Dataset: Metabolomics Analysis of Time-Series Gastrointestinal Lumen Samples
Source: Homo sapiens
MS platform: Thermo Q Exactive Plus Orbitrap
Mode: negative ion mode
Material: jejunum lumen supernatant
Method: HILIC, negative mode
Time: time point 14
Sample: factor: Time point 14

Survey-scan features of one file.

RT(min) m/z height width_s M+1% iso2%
7.72 175.0233 3.1e5 6 - -
7.72 82.9526 1.7e5 3 - -
7.72 116.0238 1.2e5 4 - -
7.72 258.0741 1.1e5 2 - -
7.72 222.0971 1.1e5 2 13 -
7.74 119.0333 1.0e5 3 - -
7.75 101.0228 9.7e4 2 7 -
7.75 96.0187 8.3e4 6 - -
7.75 75.0072 3.7e5 6 3 -
7.75 115.9191 2.5e5 2 - -
7.75 132.8662 2.1e5 5 - -
7.76 116.9269 2.1e5 3 - -
7.76 102.9552 1.3e5 2 - -
7.77 172.9565 4.5e5 23 - -
7.77 201.1232 2.0e5 2 10 -
7.77 98.9703 1.7e5 4 - -
7.77 87.0072 1.5e5 2 3 -
7.77 218.9622 1.1e5 23 - -
7.77 192.0280 7.6e4 4 - -
7.77 156.0511 1.9e5 4 5 -
7.77 231.1339 1.0e5 2 14 8
7.77 71.0123 1.5e5 11 - -
7.77 96.0187 1.1e5 2 - -
7.77 248.0530 8.6e4 2 - -
7.80 113.9873 2.5e5 2 - -
7.81 116.0238 1.2e5 11 - -
7.81 75.0072 3.1e5 2 - -
7.82 91.0021 6.1e5 4 - -
7.85 100.9320 3.0e5 2 - -
7.85 119.0333 2.0e5 5 - -
7.87 588.8962 4.3e5 12 - -
7.87 656.8838 2.5e5 11 - -
7.87 724.8713 1.8e5 11 - -
7.87 84.9891 1.1e5 6 - -
7.87 244.1293 1.1e5 6 - -
7.88 119.0334 4.0e5 2 - -
7.88 71.0123 2.8e5 4 - -
7.89 101.0228 2.8e5 3 - -
7.89 133.0651 8.6e4 8 - -
7.89 199.0711 8.0e4 8 - -
7.89 100.9320 3.2e5 3 - -
7.89 113.0071 2.6e5 1 - -
7.89 375.0685 2.2e5 9 15 -
7.89 187.1074 1.9e5 9 - -
7.89 792.8588 1.2e5 10 - -
7.90 114.9885 3.1e5 3 - -
7.90 112.9607 2.6e5 2 - -
7.90 87.0072 1.8e5 7 - -
7.90 185.0554 7.4e4 7 - -
7.91 101.0228 4.8e5 1 4 -
7.91 71.0123 5.4e5 3 3 -
7.91 75.0072 2.1e5 20 - -
7.91 131.0333 2.1e5 4 - -
7.91 217.1181 2.0e5 4 - -
7.91 227.0761 1.9e5 5 - -
7.91 149.0440 1.3e5 5 - -
7.91 221.0655 1.3e5 3 7 -
7.92 113.9873 5.4e5 2 - -
7.92 143.0334 3.5e5 4 - -
7.92 87.0072 1.7e5 3 - -
7.93 299.0973 5.2e5 5 11 4
7.93 101.0228 4.6e5 2 - -
7.93 124.1203 3.2e5 7 - -
7.93 323.0972 1.7e5 8 16 -
7.93 85.0279 1.2e5 6 - -
7.93 369.1026 1.1e5 8 13 -
7.93 128.0337 1.1e5 10 - -
7.93 192.1080 1.0e5 6 - -
7.93 180.0650 8.9e4 5 - -
7.93 253.0919 2.0e5 4 12 -
7.93 116.0700 1.2e5 8 - -
7.93 133.0490 1.4e5 6 - -
7.93 186.0394 7.8e4 2 - -
7.94 131.0334 1.3e5 2 - -
7.95 112.9804 9.5e4 2 - -
7.96 124.1203 3.0e5 3 - -
7.96 177.0179 2.2e5 3 - -
7.97 71.0123 2.5e5 4 - -
7.98 259.1290 3.6e5 2 11 -
7.98 115.9191 2.0e5 1 - -
7.98 100.9320 4.2e5 4 - -
7.98 116.0238 9.5e4 113 - -
7.99 455.1394 5.1e5 2 19 4
7.99 87.0072 2.1e5 3 4 -
7.99 501.1449 1.4e5 2 22 -
7.99 459.1708 9.7e4 2 18 -
7.99 205.0640 8.6e4 3 15 -
7.99 257.0770 5.2e5 4 11 4
7.99 332.1817 3.8e5 2 14 -
7.99 119.0334 2.2e5 2 - -
7.99 251.1028 1.7e5 2 17 -
7.99 131.0334 1.6e5 8 - -
7.99 421.0739 1.2e5 9 20 -
7.99 293.1134 9.9e4 3 25 -
7.99 491.1160 8.1e4 2 - -
7.99 260.0767 8.0e4 2 - -
8.00 229.0474 3.1e5 3 7 33
8.00 215.0316 2.6e5 7 7 32
8.00 172.9565 1.6e5 8 - -
8.00 152.9943 1.4e5 2 - -
8.01 176.0009 1.5e5 2 - -
8.01 211.1076 1.0e5 6 12 -
8.01 371.1183 9.1e4 3 11 -
8.02 147.0284 1.9e5 2 - -
8.02 102.9552 8.0e4 9 - -
8.02 558.2877 1.7e5 3 31 4
8.02 285.1065 1.6e5 3 - -
8.02 187.1075 8.2e4 3 - -
8.03 233.0761 3.1e5 3 8 -
8.03 215.0550 1.9e5 3 9 -
8.03 318.1659 1.8e5 3 14 -
8.03 288.1556 1.2e5 3 12 -
8.03 130.0494 9.0e4 3 - -
8.04 245.1133 3.9e5 2 9 -
8.04 241.0320 2.1e5 3 9 -
8.05 116.9269 2.7e5 10 - -
8.05 316.1503 8.6e4 3 14 -
8.05 242.0772 3.0e5 2 11 -
8.05 185.0918 2.6e5 3 10 -
8.06 292.1295 9.1e4 2 17 -
8.07 132.8663 2.1e5 3 - -
8.07 61.9868 1.0e5 10 - -
8.08 89.0228 4.2e5 8 - -
8.09 173.0077 4.5e5 2 7 -
8.09 119.0334 1.4e5 6 - -
8.09 132.8663 2.5e5 2 - -
8.09 257.0537 1.5e5 2 - -
8.09 343.0569 1.2e5 3 12 -
8.09 111.0072 9.8e4 2 - -
8.09 448.3056 7.5e4 2 28 -
8.10 267.0825 1.2e5 2 - -
8.10 281.1134 1.0e5 2 15 -
8.11 171.0397 2.0e5 3 6 -
8.12 245.1133 4.3e5 3 11 -
8.12 258.1450 2.4e5 3 12 -
8.13 259.1290 1.5e5 2 15 -
8.13 316.1502 7.4e4 2 17 -
8.13 324.0802 3.0e5 2 11 -
8.13 513.1934 1.2e5 2 20 -
8.13 392.0676 8.7e4 3 13 -
8.14 579.1899 4.4e5 3 23 9
8.14 132.8663 2.3e5 4 - -
8.14 301.1508 9.4e4 3 14 -
8.15 281.0770 2.4e5 3 13 -
8.15 202.0345 8.3e4 2 - -
8.16 288.1556 4.5e5 3 13 -
8.16 403.2185 2.1e5 3 20 -
8.16 263.1062 2.0e5 4 10 -
8.16 237.0870 9.1e4 3 14 -
8.16 87.0072 9.1e4 2 - -
8.17 144.0287 3.3e5 2 6 -
8.18 278.1137 9.6e4 3 15 -
8.18 288.0352 1.6e5 2 - -
8.18 299.0985 8.0e4 3 15 -
8.19 174.0757 2.9e5 3 9 -
8.19 227.1026 1.9e5 4 13 -
8.20 91.0576 4.7e5 4 - -
8.20 130.0606 3.5e5 3 - -
8.20 198.0483 2.9e5 3 6 -
8.20 133.0794 2.0e5 3 - -
8.20 201.0672 1.5e5 3 16 -
8.20 463.2663 7.7e4 4 28 -
8.21 116.9269 4.2e5 3 - -
8.21 177.0390 1.6e5 4 - -
8.21 276.1014 1.3e5 3 - -
8.21 251.0762 1.1e5 5 10 -
8.22 314.0984 5.2e5 2 12 -
8.22 281.1133 3.7e5 2 15 16
8.22 100.9320 3.7e5 13 - -
8.22 129.0177 1.8e5 6 - -
8.22 61.9868 1.7e5 7 - -
8.22 287.0511 1.4e5 3 - -
8.22 487.2508 1.2e5 3 - -
8.22 347.0739 1.2e5 4 - -
8.22 311.0973 1.1e5 3 - -
8.22 316.1503 1.1e5 3 - -
8.22 211.0811 1.0e5 2 - -
8.22 140.9845 1.0e5 6 - -
8.22 387.1133 9.8e4 5 - -
8.22 278.9981 8.5e4 3 - -
8.22 279.0712 8.1e4 3 - -
8.22 277.9917 7.7e4 3 - -
8.22 165.0390 7.5e4 4 - -
8.23 352.1027 4.7e5 4 34 -
8.23 89.0228 4.2e5 7 - -
8.23 119.0334 3.2e5 4 - -
8.23 263.0764 2.6e5 4 12 -
8.23 232.0816 2.4e5 2 - -
8.23 92.0639 2.4e5 2 - -
8.23 221.0655 2.3e5 4 11 -
8.23 173.0441 2.2e5 7 - -
8.23 185.0918 2.1e5 4 14 -
8.23 220.0451 1.4e5 2 - -
8.23 87.0072 1.4e5 5 - -
8.23 205.0341 1.3e5 6 - -
8.23 216.0174 1.1e5 2 - -
8.23 88.2713 1.1e5 4 - -
8.23 318.1086 1.0e5 3 - -
8.23 271.0904 1.0e5 2 - -
8.23 313.1132 9.8e4 4 - -
8.23 138.0181 9.3e4 31 - -
8.23 330.1659 9.1e4 2 - -
8.23 397.0764 8.4e4 3 - -
8.23 379.0815 8.0e4 6 - -
8.23 247.0813 8.0e4 4 - -
8.23 217.0286 7.7e4 4 - -
8.23 367.1021 4.9e5 4 3 12
8.23 207.0498 4.0e5 5 7 -
8.23 196.0714 2.8e5 2 - -
8.23 290.0872 2.5e5 5 17 -
8.23 349.0896 2.1e5 3 - -
8.23 368.0961 2.0e5 4 29 -
8.23 498.2881 1.2e5 4 36 -
8.23 275.0765 1.1e5 4 - -
8.23 165.0178 8.4e4 5 - -
8.23 285.0540 8.3e4 3 - -
8.23 105.0177 8.3e4 5 - -
8.24 132.8663 2.1e5 4 - -
8.24 448.3054 1.7e5 4 - -
8.25 298.1010 9.8e4 3 - -
8.25 266.0903 8.7e4 2 - -
8.25 237.0870 1.0e5 3 - -
8.27 267.1454 3.5e5 4 14 -
8.27 455.1394 8.5e4 3 21 -
8.27 634.2831 8.3e4 3 37 -
8.27 272.0879 8.2e4 4 - -
8.27 267.0954 9.1e4 3 - -
8.28 297.0817 7.4e4 3 - -
8.29 279.0977 2.1e5 3 15 -
8.29 618.3091 8.9e4 3 36 -
8.30 318.1659 3.5e5 3 14 -
8.30 319.0790 3.3e5 2 11 30
8.30 329.1079 2.6e5 2 12 -
8.30 309.0818 1.0e5 5 17 -
8.30 265.0557 8.3e4 4 - -
8.30 221.0048 5.4e5 4 6 9
8.30 283.1025 2.1e5 2 11 -
8.31 379.1610 1.4e5 3 17 -
8.31 177.0145 8.0e4 3 - -
8.31 89.0228 3.4e5 3 - -
8.31 402.1981 2.8e5 2 18 -
8.31 299.0986 1.3e5 2 12 -
8.32 275.0531 2.5e5 3 10 26
8.32 61.9868 8.7e4 3 - -
8.33 119.0334 9.7e4 4 - -
8.33 78.9575 5.5e5 3 - -
8.34 178.9713 1.8e5 5 - -
8.34 274.1400 1.4e5 3 14 -
8.34 331.1612 1.3e5 3 15 -
8.34 61.9868 8.8e4 4 - -
8.35 78.9575 5.9e5 4 - -
8.35 304.1504 4.5e5 3 14 -
8.35 132.8663 2.3e5 4 - -
8.35 303.0712 9.1e4 5 15 -
8.36 465.0789 4.8e5 6 17 5
8.36 244.1293 3.4e5 2 11 -
8.36 127.0497 1.3e5 2 - -
8.37 360.1765 3.2e5 3 11 -
8.37 215.1025 2.3e5 3 9 -
8.37 259.0815 7.4e4 3 - -
8.38 373.1717 3.5e5 3 16 -
8.39 89.0228 3.6e5 4 - -
8.39 74.0232 1.7e5 2 - -
8.39 94.9792 9.9e4 2 - -
8.39 252.0246 8.4e4 3 - -
8.39 232.9305 4.6e5 49 - -
8.39 138.9691 4.1e5 2 - -
8.39 133.0491 3.1e5 6 - -
8.39 186.0370 3.0e5 5 7 -
8.39 259.0902 2.2e5 3 9 -
8.39 258.9780 1.8e5 3 10 -
8.39 264.0096 1.0e5 3 - -
8.39 267.1454 9.7e4 4 19 -
8.39 316.1503 7.6e4 5 - -
8.40 147.0284 3.3e5 10 - -
8.40 171.0761 2.5e5 2 10 -
8.40 132.8663 2.3e5 3 - -
8.40 264.1217 2.1e5 3 11 -
8.40 122.0745 1.5e5 4 - -
8.40 346.1609 1.0e5 3 21 -
8.41 249.0606 4.2e5 3 10 -
8.41 75.0072 2.9e5 4 - -
8.41 305.0635 9.3e4 4 - -
8.41 75.0294 8.4e4 4 - -
8.41 105.0177 7.6e4 7 - -
8.41 89.0228 3.3e5 3 - -
8.42 191.0684 2.0e5 5 7 -
8.42 265.0557 1.8e5 2 12 -
8.42 267.0979 5.5e5 3 12 -
8.42 345.1769 1.3e5 4 16 -
8.42 464.3002 1.0e5 14 - -
8.43 388.1827 1.9e5 4 17 -
8.43 385.1355 1.1e5 3 14 -
8.45 574.2829 4.5e5 2 27 6
8.45 132.8663 2.4e5 4 - -
8.45 367.1377 1.6e5 3 14 34
8.45 65.0130 1.2e5 44 - -
8.45 255.0613 8.5e4 2 - -
8.45 371.1191 7.7e4 4 - -
8.45 75.0074 1.3e5 4 - -
8.45 260.1244 1.3e5 3 12 -
8.46 89.0228 3.5e5 2 - -
8.46 309.1083 1.7e5 3 - -
8.46 227.0639 8.5e4 3 - -
8.47 321.0817 4.1e5 3 13 3
8.47 190.9271 1.4e5 6 - -
8.47 146.9371 1.4e5 2 - -
8.47 295.0926 1.8e5 3 17 -
8.47 302.1348 1.0e5 8 16 -
8.47 230.1136 9.9e4 3 - -
8.48 274.1401 1.9e5 5 - -
8.48 294.1087 1.4e5 3 16 -
8.49 263.1062 9.8e4 3 13 -
8.50 118.0494 2.7e5 4 - -
8.50 316.1503 2.1e5 2 16 -
8.50 301.1508 9.3e4 4 12 -
8.50 61.9868 8.7e4 8 - -
8.51 236.0765 3.2e5 3 9 -
8.51 448.3056 1.4e5 6 27 -
8.51 318.1659 1.3e5 3 17 -
8.51 119.0334 9.1e4 23 - -
8.51 409.0952 8.9e4 6 18 -
8.51 387.1874 7.6e4 3 - -
8.52 89.0228 3.8e5 5 - -
8.52 101.0228 1.3e5 30 - -
8.52 224.0764 9.2e4 4 - -
8.52 332.1454 9.2e4 3 - -
8.52 498.2882 8.1e4 6 39 -
8.53 337.0767 1.1e5 2 - -
8.53 464.3003 1.0e5 5 - -
8.54 149.0440 2.8e5 5 - -
8.54 365.1454 1.2e5 3 22 -
8.54 185.9460 8.1e4 47 - -
8.54 287.1352 5.3e5 3 12 -
8.54 229.0455 1.0e5 3 6 -
8.55 623.2029 1.2e5 2 27 -
8.55 244.1293 3.5e5 3 11 -
8.55 229.9362 2.4e5 49 7 -
8.55 75.0072 1.2e5 1 - -
8.56 143.9505 1.1e5 45 - -
8.56 586.2453 9.7e4 2 23 -
8.56 455.1006 4.5e5 3 15 4
8.56 404.1033 2.7e5 3 13 -
8.56 100.9320 2.6e5 9 - -
8.56 695.2024 2.0e5 3 32 9
8.56 505.1764 1.7e5 3 18 -
8.56 233.9289 1.3e5 45 - -
8.56 683.2242 1.2e5 2 28 -
8.56 453.1003 1.0e5 3 - -
8.56 575.1817 9.7e4 3 26 -
8.56 491.1603 9.7e4 3 16 -
8.56 533.1708 9.6e4 3 22 -
8.56 233.9348 9.3e4 37 - -
8.56 157.9298 8.9e4 38 - -
8.56 459.0436 7.5e4 2 22 -
8.57 188.9403 1.6e5 49 - -
8.58 75.0072 1.2e5 1 - -
8.58 116.0701 7.6e4 4 - -
8.58 231.0976 6.0e5 3 9 -
8.58 149.0440 3.5e5 2 - -
8.58 290.0873 3.3e5 16 14 -
8.58 213.0864 1.4e5 3 9 -
8.59 190.9271 3.1e5 4 - -
8.59 146.9371 2.9e5 4 - -
8.59 102.9472 1.3e5 4 - -
8.59 498.2882 7.8e4 2 - -
8.60 243.0976 3.7e5 2 11 -
8.60 385.0977 5.0e5 3 14 -
8.60 277.0686 3.4e5 3 8 32
8.60 339.0921 3.0e5 3 14 -
8.60 375.0687 2.9e5 4 15 23
8.60 134.8635 1.9e5 87 - -
8.60 407.0795 9.8e4 3 - -
8.61 241.0919 4.1e5 3 7 -
8.61 189.0867 3.5e5 3 8 -
8.61 132.8663 2.8e5 9 - -
8.61 136.8616 7.8e4 53 - -
8.62 149.0440 5.6e5 2 - -
8.62 105.0177 1.2e5 3 - -
8.63 359.1561 1.0e5 3 17 -
8.63 61.9868 9.3e4 18 - -
8.63 349.0896 9.7e4 3 - -
8.63 313.1131 9.2e4 2 - -
8.64 391.1001 9.4e4 3 15 28
8.65 89.0228 3.4e5 5 - -
8.65 643.3409 8.7e4 2 29 -
8.65 375.1875 8.2e4 2 - -
8.66 105.0177 1.5e5 4 - -
8.67 133.0491 1.7e5 6 - -
8.67 448.3055 1.5e5 2 30 -
8.67 373.1717 1.3e5 3 13 -
8.67 288.1192 1.3e5 2 8 -
8.67 498.2883 8.4e4 2 - -
8.67 232.0250 1.1e5 3 - -
8.67 464.3002 7.5e4 2 - -
8.68 265.0933 3.1e5 3 12 -
8.68 132.8663 2.1e5 6 - -
8.69 172.0875 1.9e5 3 - -
8.69 229.0819 1.7e5 4 10 -
8.69 75.0072 1.3e5 7 - -
